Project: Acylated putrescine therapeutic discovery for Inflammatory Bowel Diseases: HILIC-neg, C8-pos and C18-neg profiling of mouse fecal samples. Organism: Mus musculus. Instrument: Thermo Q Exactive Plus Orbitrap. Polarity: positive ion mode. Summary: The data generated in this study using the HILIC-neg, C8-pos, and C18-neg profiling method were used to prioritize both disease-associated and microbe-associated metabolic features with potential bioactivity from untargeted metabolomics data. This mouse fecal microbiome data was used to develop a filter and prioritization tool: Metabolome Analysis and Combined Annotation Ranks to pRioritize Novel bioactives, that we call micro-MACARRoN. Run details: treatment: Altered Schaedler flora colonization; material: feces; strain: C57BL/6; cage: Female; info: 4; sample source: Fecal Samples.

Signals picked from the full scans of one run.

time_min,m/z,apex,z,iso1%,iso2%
11.01,853.682,4.3e5,-,-,-
11.01,840.603,3.1e5,-,-,-
11.02,578.588,2.4e5,1,46,-
11.02,645.488,1.9e5,1,53,-
11.02,836.655,8.8e5,1,67,21
11.03,399.251,2.2e5,-,-,-
11.03,895.744,2.1e5,-,-,-
11.03,713.551,1.9e5,1,55,-
11.04,906.754,3.9e5,-,-,-
11.06,907.758,2.3e5,-,-,-
11.06,913.668,3.7e5,1,68,28
11.08,766.693,2.7e5,1,55,23
11.08,771.648,1.9e5,-,-,-
11.09,842.723,2.1e5,1,63,-
11.11,754.692,1.9e5,-,-,-
11.12,887.690,5.2e5,1,66,22
11.12,882.734,4.9e5,1,64,22
11.13,667.661,2.1e5,-,-,-
11.15,689.643,3.8e5,1,51,14
11.15,278.246,3.6e5,-,-,-
11.15,711.606,2.8e5,-,-,-
11.17,792.709,2.4e5,-,-,-
11.19,889.669,2.3e5,1,65,22
11.19,873.696,1.1e6,1,57,21
11.21,297.223,2.1e5,-,-,-
11.22,823.680,2.8e5,1,53,-
11.23,302.305,2.3e5,-,-,-
11.24,330.337,6.6e5,-,-,-
11.24,818.724,3.5e5,1,54,-
11.25,356.352,2.1e5,-,-,-
11.27,936.780,2.0e5,1,55,28
11.30,768.708,1.1e6,1,53,-
11.31,856.739,4.5e5,1,62,-
11.31,244.264,2.4e5,-,-,-
11.32,861.695,3.3e5,1,52,17
11.32,849.695,9.8e5,1,57,21
11.32,773.663,5.8e5,1,45,19
11.33,882.755,3.8e5,1,62,-
11.34,887.711,2.6e5,1,60,27
11.34,324.893,2.1e5,-,-,-
11.35,282.204,2.5e5,1,17,-
11.37,799.679,3.0e5,1,54,18
11.37,711.605,4.3e5,1,51,-
11.37,707.654,4.1e5,-,-,-
11.39,706.650,8.3e5,-,-,-
11.39,794.724,5.0e5,1,58,-
11.39,878.720,5.1e5,-,-,-
11.39,409.383,4.2e5,1,32,-
11.39,606.619,2.2e5,-,-,-
11.41,780.666,2.9e5,1,64,-
11.41,502.374,2.1e5,-,-,-
11.42,771.605,1.0e6,1,61,18
11.43,782.723,6.2e5,-,-,-
11.43,787.679,3.1e5,1,55,-
11.44,825.695,7.6e5,1,57,17
11.44,834.754,2.1e5,1,62,-
11.45,783.726,3.5e5,-,-,-
11.45,863.709,3.2e5,1,70,28
11.45,832.739,2.6e5,-,-,-
11.45,858.755,1.1e6,1,62,-
11.45,784.732,4.2e5,1,57,18
11.47,897.700,4.4e5,-,-,-
11.48,963.695,3.2e5,1,75,20
11.48,430.889,1.9e5,-,-,-
11.49,879.744,6.8e5,1,56,-
11.49,938.794,4.8e5,1,58,26
11.49,920.704,3.1e5,-,-,-
11.49,905.738,2.7e5,-,-,-
11.49,897.655,1.9e5,-,-,-
11.49,289.293,7.6e5,-,-,-
11.49,352.321,4.9e5,-,-,-
11.49,937.796,3.2e5,-,-,-
11.49,599.503,3.1e5,-,-,-
11.50,897.848,4.2e5,-,-,-
11.50,952.832,2.1e5,1,55,-
11.50,919.704,8.5e5,-,-,-
11.53,458.348,2.0e5,-,-,-
11.53,369.352,2.1e5,-,-,-
11.54,860.770,6.3e5,1,65,-
11.54,664.603,3.0e5,1,50,-
11.54,808.739,2.5e5,1,55,-
11.54,868.688,2.1e5,1,41,-
11.55,687.605,8.2e5,1,55,17
11.55,696.664,2.8e5,1,60,-
11.56,884.771,7.4e5,1,66,-
11.56,889.726,3.6e5,1,75,27
11.56,867.684,3.5e5,-,-,-
11.56,306.277,4.4e5,-,-,-
11.56,353.266,2.9e5,-,-,-
11.57,801.694,6.0e5,1,56,17
11.58,798.747,3.2e5,1,27,-
11.59,834.754,4.6e5,1,61,-
11.59,810.753,2.5e5,-,-,-
11.59,304.285,5.0e5,-,-,-
11.59,230.248,2.6e5,-,-,-
11.60,372.347,2.2e5,-,-,-
11.60,940.702,2.0e5,-,-,-
11.61,575.503,3.1e5,1,36,-
11.61,915.795,1.9e5,1,47,-
11.61,855.745,4.7e5,1,75,23
11.61,599.503,2.6e5,-,-,-
11.62,939.695,3.3e5,-,-,-
11.63,863.692,6.5e5,1,70,34
11.63,895.742,2.4e5,-,-,-
11.63,420.332,2.1e5,-,-,-
11.64,885.673,1.0e6,1,68,24
11.64,431.352,2.4e5,1,28,-
11.65,842.702,9.4e5,1,55,-
11.65,708.665,8.7e5,1,58,15
11.65,894.734,3.4e5,-,-,-
11.65,713.619,2.5e5,1,73,-
11.65,847.658,8.6e5,1,66,23
11.65,825.675,7.2e5,1,62,-
11.65,690.619,6.8e5,1,54,-
11.65,658.650,2.9e5,1,46,-
11.65,695.573,3.5e5,1,53,-
11.65,327.008,3.4e5,-,-,-
11.65,704.634,3.2e5,-,-,-
11.66,828.714,4.3e5,-,-,-
11.66,381.351,3.2e5,1,29,-
11.66,683.573,2.8e5,1,58,-
11.66,836.770,2.5e5,1,55,-
11.67,827.711,6.4e5,-,-,-
11.67,834.827,2.9e5,1,56,-
11.68,865.727,2.2e5,1,66,-
11.69,860.770,8.1e5,1,63,-
11.69,922.785,2.6e5,1,65,-
11.69,332.316,2.4e5,-,-,-
11.70,1033.699,1.9e5,1,69,-
11.70,679.621,4.2e5,-,-,-
11.70,228.933,3.4e5,-,-,-
11.70,940.808,3.3e5,1,54,-
11.70,965.710,2.6e5,1,73,-
11.70,939.813,2.2e5,-,-,-
11.70,907.752,1.9e5,-,-,-
11.71,881.759,3.7e5,1,78,27
11.71,601.519,2.3e5,-,-,-
11.72,906.750,8.6e5,-,-,-
11.72,921.718,6.1e5,1,29,12
11.72,383.367,2.1e5,-,-,-
11.72,678.618,7.5e5,-,-,-
11.73,575.503,2.4e5,1,35,-
11.74,810.754,9.2e5,1,52,18
11.74,856.735,3.3e5,1,18,-
11.74,815.709,2.1e5,-,-,-
11.75,296.921,2.9e5,-,-,-
11.75,871.704,2.5e5,1,39,-
11.77,869.700,1.1e6,1,59,-
11.77,891.742,5.1e5,1,62,22
11.77,929.757,4.9e5,1,70,-
11.81,680.634,5.1e5,1,44,-
11.81,668.625,3.3e5,1,24,-
11.83,836.771,4.2e5,1,53,-
11.84,916.812,2.1e5,-,-,-
11.84,941.711,1.9e5,1,71,-
11.84,961.266,2.4e5,3,153,-
11.84,883.739,2.0e5,1,32,-
11.85,601.519,2.0e5,1,46,-
11.86,897.719,6.3e5,1,24,-
11.88,675.607,2.4e5,1,46,-
11.88,699.596,3.8e5,1,20,-
11.89,713.564,2.7e5,1,48,-
11.89,845.702,2.2e5,1,65,37
11.89,838.786,5.4e5,1,60,20
11.90,396.371,5.9e5,-,-,-
11.90,397.383,4.7e5,-,-,-
11.90,867.741,2.6e5,1,49,23
11.91,862.786,6.7e5,1,63,-
11.91,329.005,3.1e5,-,-,-
11.91,710.681,2.0e5,1,67,-
11.92,862.856,3.8e5,1,74,22
11.93,901.898,2.4e5,-,-,-
11.94,711.605,1.0e6,1,58,-
11.94,942.824,2.5e5,-,-,-
11.94,901.731,2.0e5,-,-,-
11.94,909.769,1.9e5,-,-,-
11.94,720.666,4.5e5,1,66,-
11.97,258.279,2.3e5,-,-,-
11.98,864.802,1.1e6,-,-,-
11.99,871.716,5.0e5,-,-,-
11.99,893.758,3.3e5,-,-,-
12.00,865.805,6.7e5,1,38,12
12.00,857.748,7.7e5,-,-,-
12.00,695.653,5.3e5,1,26,10
12.00,940.833,3.8e5,1,63,-
12.00,872.719,3.4e5,1,40,11
12.00,701.563,2.9e5,1,52,-
12.00,947.747,2.6e5,1,66,-
12.00,894.760,2.2e5,-,-,-
12.02,647.575,2.0e5,1,45,-
12.02,858.753,2.1e5,-,-,-
12.04,817.708,1.8e5,1,64,-
12.06,838.786,5.2e5,1,62,18
12.06,843.742,2.2e5,-,-,-
12.07,899.736,2.7e5,-,-,-
12.09,369.352,1.2e6,1,31,8
12.09,668.635,8.4e5,1,47,-
12.09,673.590,6.1e5,1,57,-
12.09,713.618,2.1e5,-,-,-
12.13,768.724,2.6e5,-,-,-
12.14,725.621,1.1e6,1,48,17
12.14,734.681,4.2e5,1,52,16
12.14,864.802,2.5e5,1,66,-
12.14,1056.297,7.1e5,-,-,-
12.15,870.713,4.2e5,1,68,22
12.16,1057.296,4.6e5,1,58,33
12.16,1054.297,7.4e5,1,100,-
12.16,677.623,1.9e5,-,-,-
12.17,923.746,9.5e5,1,61,28
12.17,912.688,2.8e5,-,-,-
12.17,875.668,2.2e5,1,66,-
12.17,855.815,2.1e5,1,30,-
12.17,891.894,1.9e5,-,-,-
12.17,761.576,1.9e5,-,-,-
12.19,890.889,2.1e5,-,-,-
12.19,715.579,7.4e5,1,53,17
12.19,385.383,2.0e5,1,32,-
12.20,227.183,3.6e5,-,-,-
12.20,687.605,8.2e5,1,48,15
12.20,661.590,2.5e5,1,46,-
12.23,890.818,4.0e5,-,-,-
12.24,857.758,8.1e5,1,59,-
12.24,713.621,4.4e5,1,48,-
12.24,866.817,2.4e5,1,53,-
12.24,895.774,2.3e5,1,65,-
12.25,942.849,3.0e5,1,80,27
12.25,891.822,2.4e5,-,-,-
12.25,949.761,2.3e5,1,59,37
12.30,383.367,1.1e6,1,32,-
12.30,832.727,5.5e5,-,-,-
12.32,831.723,9.2e5,-,-,-
12.32,853.705,7.8e5,1,56,-
12.32,431.352,5.7e5,1,30,-
12.32,852.697,1.9e5,-,-,-
12.32,899.747,2.5e5,1,61,-
12.33,892.833,4.1e5,1,58,-
12.33,880.825,6.4e5,1,23,-
12.34,954.849,2.9e5,1,71,25
12.37,959.804,1.9e5,-,-,-
12.37,703.628,3.3e5,-,-,-
12.38,711.685,2.5e5,1,31,-
12.39,399.399,3.5e5,1,30,-
12.39,710.681,5.6e5,-,-,-
12.39,717.595,2.8e5,-,-,-
12.39,679.639,2.8e5,1,52,-
12.40,675.606,8.1e5,-,-,-
12.40,670.650,4.8e5,1,55,14
12.42,918.849,5.6e5,1,56,20
12.42,676.609,4.1e5,-,-,-
12.42,925.763,3.6e5,1,59,-
12.42,423.399,8.6e5,-,-,-
12.44,424.402,3.2e5,-,-,-
12.46,727.637,2.9e5,1,52,18
12.47,722.681,2.0e5,1,51,-
12.51,935.805,9.5e5,1,72,22
12.51,944.865,2.0e5,1,71,-
12.60,880.834,5.4e5,1,63,20
12.60,885.789,3.0e5,1,73,-
12.62,956.866,5.8e5,1,68,24
12.62,962.824,2.8e5,1,36,-
12.64,961.821,3.8e5,-,-,-
12.66,925.815,2.9e5,1,73,25
12.66,920.860,4.2e5,1,75,28
12.68,906.850,5.4e5,1,64,20
12.68,911.805,3.3e5,1,70,23
12.71,297.223,2.5e5,-,-,-
12.71,381.298,3.0e5,-,-,-
12.72,703.637,4.2e5,1,57,15
12.72,698.683,2.3e5,1,55,-
12.80,932.865,6.1e5,1,68,23
12.80,937.821,4.4e5,1,62,-
12.81,922.875,5.2e5,1,72,-
12.81,928.834,2.6e5,1,36,-
12.82,927.830,3.4e5,-,-,-
12.91,958.881,3.7e5,1,66,29
12.91,963.836,2.8e5,1,74,23
12.95,408.309,7.0e5,-,-,-
13.02,989.852,2.3e5,1,77,-
13.02,984.897,3.3e5,1,70,-
13.05,869.809,2.1e5,1,59,-
13.08,369.352,2.3e5,1,32,-
13.08,864.854,2.0e5,1,74,-
13.10,376.297,2.6e5,-,-,-
13.12,694.744,2.0e5,-,-,-
13.18,252.046,2.9e5,-,-,-
13.21,960.897,3.2e5,1,73,-
13.22,965.852,2.6e5,1,64,-
13.23,361.327,7.8e5,-,-,-
13.24,306.277,7.0e5,-,-,-
13.24,278.246,4.2e5,-,-,-
13.24,353.266,4.2e5,-,-,-
13.24,317.324,2.8e5,-,-,-
13.24,409.312,2.0e5,-,-,-
13.26,238.067,6.3e5,-,-,-
13.29,280.188,3.1e5,-,-,-
13.36,993.877,5.4e5,-,-,-
13.38,988.921,7.1e5,1,69,30
13.38,994.880,4.0e5,1,36,-
13.40,480.851,2.7e5,-,-,-
13.45,243.215,8.7e5,-,-,-
13.46,288.922,1.0e6,-,-,-
13.48,413.266,2.3e5,-,-,-
13.48,504.893,2.2e5,-,-,-
13.48,436.905,2.0e5,-,-,-
13.49,258.206,7.8e5,-,-,-
13.49,270.243,2.4e5,-,-,-
13.50,220.934,7.9e5,-,-,-
13.50,246.944,5.3e5,-,-,-
13.50,326.931,3.8e5,-,-,-
13.50,442.922,2.8e5,-,-,-
13.52,330.068,2.8e5,-,-,-
13.52,316.053,2.2e5,-,-,-
13.54,298.042,7.4e5,-,-,-
13.54,409.383,2.6e5,-,-,-
13.54,232.928,2.5e5,-,-,-
13.54,995.893,6.0e5,1,75,26
13.55,990.937,8.1e5,1,80,33
13.57,394.919,2.2e5,-,-,-
13.58,412.863,3.5e5,-,-,-
13.58,356.910,2.3e5,-,-,-
13.58,417.369,5.3e5,-,-,-
13.58,258.944,2.6e5,-,-,-
13.60,366.030,3.5e5,-,-,-
13.60,245.132,1.9e5,-,-,-
13.60,418.880,4.6e5,-,-,-
13.65,350.892,7.7e5,-,-,-
13.66,332.948,3.0e5,-,-,-
13.66,486.868,1.9e5,-,-,-
13.66,344.876,4.1e5,-,-,-
13.69,315.337,2.5e5,-,-,-
13.74,264.961,3.1e5,-,-,-
13.80,294.920,2.4e5,-,-,-
13.86,222.995,5.5e5,-,-,-
14.03,257.267,4.9e5,-,-,-
14.11,409.383,2.6e5,-,-,-
14.26,892.884,2.3e5,1,71,25
14.26,369.352,2.4e5,1,33,-
14.29,1057.987,6.8e5,-,-,-
14.29,1061.939,2.3e5,1,72,-
14.31,1056.984,9.0e5,-,-,-
14.31,1058.990,2.9e5,1,28,-
14.40,344.875,2.0e5,-,-,-
14.41,228.933,3.8e5,1,6,-
14.41,350.892,2.1e5,-,-,-
14.42,282.905,4.2e5,1,6,-
14.42,296.921,2.8e5,-,-,-
